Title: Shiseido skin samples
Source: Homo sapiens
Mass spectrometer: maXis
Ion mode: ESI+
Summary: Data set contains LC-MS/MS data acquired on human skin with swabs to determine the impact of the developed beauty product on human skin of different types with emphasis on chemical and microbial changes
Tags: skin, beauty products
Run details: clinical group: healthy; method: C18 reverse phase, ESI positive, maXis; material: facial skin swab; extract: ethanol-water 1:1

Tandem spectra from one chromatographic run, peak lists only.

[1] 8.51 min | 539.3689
85.1002;7.8 | 89.0586;8.4 |
127.1491;4.2 | 141.1645;4.7 |
157.0908;4.8 | 284.3169;6.5 |
299.3009;4.5 | 329.1823;4.5 |
341.3431;6.5 | 505.6683;4.5 |
536.8883;7.1 | 537.3741;5.5 |
537.5355;4.8 | 539.3659;100.0

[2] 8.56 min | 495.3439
99.1144;9.0 | 117.0896;11.1 |
155.1763;14.6 | 226.2684;6.9 |
262.2499;9.3 | 270.2420;15.1 |
282.8187;6.4 | 284.8121;7.6 |
327.1840;8.2 | 393.2061;14.8 |
417.2414;6.1 | 471.2316;5.1 |
483.2809;7.5 | 495.3381;100.0

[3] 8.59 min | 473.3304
218.9353;44.5 | 227.2037;43.6 |
240.2355;52.7 | 243.2184;38.5 |
270.2427;61.9 | 271.2487;76.1 |
284.8250;47.7 | 311.2915;44.9 |
312.2996;37.6 | 404.9189;36.7 |
444.8283;38.1 | 471.3806;36.7 |
471.4235;41.7 | 473.3319;100.0

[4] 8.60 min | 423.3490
178.9998;4.0 | 198.1837;6.8 |
240.9117;4.9 | 242.8463;1.7 |
263.2406;6.8 | 284.7962;5.4 |
419.6606;1.5 | 421.0499;3.0 |
421.1573;1.6 | 423.3482;100.0

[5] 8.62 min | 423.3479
220.9440;7.3 | 239.1943;7.9 |
259.7988;3.3 | 303.8257;5.2 |
309.8992;2.9 | 365.1860;4.6 |
366.0819;4.3 | 382.7742;5.8 |
405.4138;10.4 | 421.2387;5.7 |
423.3449;100.0

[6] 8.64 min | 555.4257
80.9501;4.0 | 147.1176;3.1 |
379.2206;4.4 | 389.2598;2.9 |
439.0280;4.3 | 498.1512;3.4 |
529.0009;3.9 | 533.6646;4.5 |
536.5424;3.1 | 540.0007;4.6 |
552.4630;3.0 | 552.5093;4.0 |
553.4073;5.8 | 555.4269;100.0

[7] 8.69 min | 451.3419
82.9434;14.8 | 154.0903;21.2 |
158.9641;13.4 | 162.9054;12.5 |
269.8634;9.6 | 282.8170;8.9 |
313.2148;15.9 | 314.1239;17.4 |
385.2127;18.8 | 404.7310;19.2 |
417.2882;10.9 | 448.2164;9.8 |
449.3149;9.6 | 451.3429;100.0

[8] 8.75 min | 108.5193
108.0531;100.0

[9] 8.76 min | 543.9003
111.1169;63.1 | 119.9568;48.9 |
134.0907;54.1 | 155.1698;61.6 |
219.1400;81.9 | 225.2561;74.4 |
230.1547;51.1 | 302.8138;57.9 |
377.1280;59.4 | 451.9629;51.9 |
460.8904;55.6 | 529.4376;84.9 |
533.5262;73.7 | 541.3963;100.0

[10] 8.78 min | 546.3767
85.1015;100.0 | 117.0932;96.5 |
155.1819;67.0 | 178.1139;63.5 |
185.1127;73.0 | 276.2010;80.0 |
279.1851;67.0 | 350.1881;70.5 |
357.3000;62.6 | 403.9643;80.9 |
485.1986;96.5 | 513.1638;64.4 |
543.1084;75.7 | 546.3726;100.0

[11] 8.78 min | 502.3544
85.1006;18.7 | 128.1465;11.2 |
196.0653;11.8 | 217.0168;9.9 |
226.2107;13.4 | 240.0307;18.8 |
241.1327;14.4 | 245.1578;14.4 |
283.3093;14.7 | 284.3062;13.1 |
284.8157;12.1 | 499.3971;16.2 |
500.2871;12.5 | 502.3524;100.0

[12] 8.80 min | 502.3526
107.9708;21.6 | 127.1457;13.4 |
173.1396;12.8 | 217.0366;15.7 |
249.0721;11.6 | 325.2584;13.8 |
329.1876;14.1 | 331.2048;10.2 |
359.7841;12.0 | 367.3395;17.7 |
391.2325;14.7 | 487.0503;10.8 |
500.2563;15.5 | 502.3459;100.0

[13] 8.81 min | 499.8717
85.1011;100.0 | 201.1639;32.3 |
212.2047;30.9 | 221.1381;46.4 |
233.1456;10.9 | 284.8224;36.8 |
337.1356;30.0 | 339.2862;28.6 |
353.3427;25.9 | 389.2594;31.4 |
484.4217;12.7 | 497.2524;26.4

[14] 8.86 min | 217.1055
80.9506;10.9 | 201.0088;9.1 |
201.0995;12.1 | 217.1057;100.0

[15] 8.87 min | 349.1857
111.9773;11.3 | 148.8066;1.7 |
165.0561;17.1 | 330.9829;2.9 |
334.1691;8.6 | 347.2232;9.1 |
349.1831;100.0

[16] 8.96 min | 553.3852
89.0603;10.7 | 111.1165;11.5 |
263.1480;11.1 | 283.3010;13.1 |
329.7340;20.2 | 341.3384;10.3 |
345.8698;9.7 | 497.2776;28.7 |
497.3587;11.5 | 498.2743;9.8 |
525.2870;14.3 | 538.0066;10.1 |
542.8761;9.8 | 553.3803;100.0

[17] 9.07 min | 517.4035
95.0877;15.9 | 133.0881;15.7 |
151.0991;15.6 | 153.1621;16.3 |
188.1067;14.0 | 308.8567;13.4 |
309.2841;16.3 | 327.2155;9.9 |
351.2447;10.6 | 377.0467;10.1 |
451.2915;10.1 | 499.2679;9.5 |
514.3744;12.3 | 517.4012;100.0

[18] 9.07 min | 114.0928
113.8353;18.3 | 114.0902;100.0

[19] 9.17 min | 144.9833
103.9535;24.1 | 121.9674;100.0 |
131.9605;10.1 | 133.9566;16.0 |
144.9807;62.7

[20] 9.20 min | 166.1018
84.0465;41.6 | 84.0686;48.5 |
124.0843;100.0 | 147.8073;10.4 |
148.1027;76.9 | 149.0854;54.4

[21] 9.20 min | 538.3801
158.9713;14.5 | 195.1189;17.0 |
229.2184;11.9 | 268.8204;17.7 |
282.2802;100.0 | 283.2773;23.5 |
285.8111;10.9 | 299.3051;37.7 |
322.7902;10.7 | 481.2697;13.4 |
535.3162;11.2 | 535.8941;16.3 |
536.4462;15.0 | 538.3868;61.2

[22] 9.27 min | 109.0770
99.5125;23.5 | 109.0768;100.0

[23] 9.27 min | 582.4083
85.1019;11.5 | 125.0318;7.8 |
133.0868;8.9 | 135.1202;10.4 |
155.1890;7.0 | 169.1972;8.8 |
210.1137;10.0 | 233.1693;7.1 |
282.2820;8.2 | 304.2797;9.2 |
369.3813;7.4 | 456.3984;8.3 |
469.2198;9.5 | 582.4055;100.0

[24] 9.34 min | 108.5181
90.5077;100.0 | 102.2392;32.0

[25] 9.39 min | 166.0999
125.0804;16.1 | 149.0793;24.9 |
166.1019;100.0

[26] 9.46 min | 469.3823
243.9324;15.7 | 287.1756;12.4 |
289.1742;13.3 | 297.2728;14.0 |
318.8683;16.4 | 466.3527;5.0 |
467.3701;12.4 | 469.3845;100.0

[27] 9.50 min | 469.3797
111.1183;21.9 | 287.1805;20.8 |
467.3753;23.4 | 469.3799;100.0

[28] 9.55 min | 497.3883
295.8752;5.5 | 323.3210;17.2 |
342.2270;5.2 | 422.2561;14.1 |
480.3696;19.5 | 486.3532;5.2 |
495.3133;17.2 | 495.5793;20.4 |
497.3854;100.0

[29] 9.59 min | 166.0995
110.0323;7.5 | 124.0891;100.0 |
125.0705;4.3 | 127.0597;24.7

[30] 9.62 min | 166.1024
83.0624;100.0 | 121.0578;97.9 |
124.0921;78.8

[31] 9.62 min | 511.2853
111.1107;11.8 | 123.0917;7.0 |
142.9158;8.7 | 142.9392;100.0 |
217.0358;8.7 | 217.1922;6.7 |
300.2914;3.5 | 404.7327;13.5 |
469.3830;11.8 | 509.4684;6.7 |
511.2927;13.7

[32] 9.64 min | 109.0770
109.0768;100.0

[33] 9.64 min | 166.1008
123.0905;16.1 | 132.1091;5.4 |
166.1016;100.0

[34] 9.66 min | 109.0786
108.0550;15.0 | 109.0745;100.0 |
109.2444;1.9

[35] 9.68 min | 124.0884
83.0586;3.3 | 124.0873;100.0

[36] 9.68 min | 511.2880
142.9388;100.0 | 142.9729;6.5 |
142.9940;4.6 | 160.9464;10.9 |
226.2178;6.7 | 239.2508;4.0 |
249.1569;3.9 | 282.2539;3.5 |
282.2760;4.0 | 282.2961;4.5 |
308.8095;5.0 | 469.3656;3.4 |
509.5037;5.3 | 509.5385;3.1

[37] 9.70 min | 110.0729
109.0737;12.2 | 110.0711;100.0

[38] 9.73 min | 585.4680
175.1323;8.2 | 240.2299;11.0 |
283.2567;9.2 | 285.2790;8.3 |
310.3080;10.9 | 415.2984;9.2 |
419.0184;11.6 | 525.3881;11.0 |
531.4666;8.3 | 570.3715;9.1 |
581.8929;9.2 | 581.9250;17.1 |
582.1674;9.2 | 585.4609;100.0

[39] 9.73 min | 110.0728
99.5085;30.2 | 110.0700;100.0

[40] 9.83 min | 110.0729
98.9600;30.5 | 108.5203;100.0 |
110.0716;72.0

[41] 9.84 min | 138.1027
97.0643;100.0

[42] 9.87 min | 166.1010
104.9930;20.9 | 124.0774;17.2 |
124.0931;22.3 | 125.0797;22.8 |
166.0999;100.0

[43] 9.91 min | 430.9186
101.0690;5.6 | 226.9533;100.0 |
227.9584;16.6 | 240.9237;14.5 |
294.9430;42.2 | 295.0479;22.1 |
362.9328;15.8 | 410.6837;7.2 |
411.9301;9.3 | 418.9336;11.0 |
429.2121;11.7 | 429.2491;14.9 |
429.3001;13.3 | 429.3811;16.8

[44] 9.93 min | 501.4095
90.9799;12.5 | 158.9645;36.9 |
226.9541;54.0 | 227.9491;8.0 |
252.8878;14.7 | 320.8798;8.9 |
321.8767;8.2 | 362.9309;11.7 |
363.9324;13.1 | 368.9353;9.4 |
378.8255;7.8 | 456.8469;7.9 |
498.6070;19.9 | 501.4058;100.0

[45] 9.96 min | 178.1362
94.0648;11.0 | 120.0518;23.5 |
136.0894;34.2 | 137.0958;42.6 |
138.1076;41.5 | 148.0924;27.2 |
159.9482;21.3 | 160.9535;39.7 |
161.1126;27.2 | 161.1331;32.4 |
162.0878;4.8 | 178.1344;100.0

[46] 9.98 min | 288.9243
84.9603;29.3 | 228.9011;22.9 |
230.8936;38.3 | 247.9010;27.9 |
248.9059;27.1 | 250.9045;43.4 |
250.9429;48.4 | 252.9350;22.5 |
261.9325;27.5 | 265.9132;43.0 |
266.9133;100.0 | 270.9062;36.5 |
286.9226;47.8 | 288.9246;34.5

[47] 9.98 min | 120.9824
84.9603;100.0 | 85.9633;3.6 |
91.0223;6.4 | 102.9706;75.8 |
120.9808;54.6

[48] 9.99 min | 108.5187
78.0008;45.6 | 87.0060;100.0 |
88.0253;16.0 | 89.9616;62.5 |
90.9502;88.7 | 96.0106;25.4 |
98.0168;48.4 | 106.0158;59.6

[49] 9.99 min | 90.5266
79.0178;70.6 | 81.5211;17.9 |
88.0240;100.0 | 88.1808;5.0 |
88.5241;15.1

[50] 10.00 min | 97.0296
78.0049;11.8 | 86.0026;47.9 |
87.0039;37.4 | 88.0366;43.6 |
97.0257;100.0

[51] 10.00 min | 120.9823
84.9596;100.0 | 100.0315;4.4 |
102.9700;53.6 | 120.9798;26.4
